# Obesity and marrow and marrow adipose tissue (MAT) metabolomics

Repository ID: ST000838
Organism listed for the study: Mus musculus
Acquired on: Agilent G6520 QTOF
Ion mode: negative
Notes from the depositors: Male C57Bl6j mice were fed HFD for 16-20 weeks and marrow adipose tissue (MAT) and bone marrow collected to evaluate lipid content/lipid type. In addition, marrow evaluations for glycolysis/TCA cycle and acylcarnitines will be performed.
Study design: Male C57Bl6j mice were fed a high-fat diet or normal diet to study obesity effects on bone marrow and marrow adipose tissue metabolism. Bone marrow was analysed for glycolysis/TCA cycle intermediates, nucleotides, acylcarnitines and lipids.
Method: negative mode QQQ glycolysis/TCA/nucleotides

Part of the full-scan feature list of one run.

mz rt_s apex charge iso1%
422.954 1006 2.0e3 - -
255.088 1006 2.0e3 - -
256.014 1006 1.4e3 - -
960.154 1006 1.3e3 - -
655.089 1006 9.8e2 - -
517.029 1006 9.0e2 - -
868.553 1006 8.2e2 - -
410.974 1007 1.3e3 - -
135.034 1007 1.0e3 - -
1074.022 1007 8.3e2 1 71
478.579 1007 7.9e2 - -
1093.004 1008 9.0e2 - -
647.089 1009 3.2e3 - -
685.048 1009 2.8e3 - -
662.573 1009 2.3e3 - -
448.989 1010 3.2e3 - -
692.041 1010 2.6e3 2 63
340.018 1010 1.0e3 - -
1029.071 1010 9.9e2 - -
877.040 1010 9.4e2 1 58
1071.021 1011 2.8e3 1 55
1035.064 1011 2.7e3 - -
273.007 1011 2.0e3 - -
654.083 1011 1.7e3 2 71
719.509 1011 1.3e3 - -
772.937 1011 1.0e3 - -
488.939 1011 9.5e2 - -
895.518 1011 8.4e2 2 96
157.100 1012 1.2e3 - -
1014.087 1013 1.7e3 1 96
673.565 1013 1.6e3 - -
757.964 1013 9.7e2 - -
653.081 1013 9.3e2 - -
977.129 1014 1.2e3 - -
257.025 1014 1.1e3 - -
550.985 1014 9.4e2 - -
652.086 1015 2.5e3 - -
487.062 1015 2.4e3 - -
857.061 1015 1.4e3 2 80
239.037 1015 1.3e3 - -
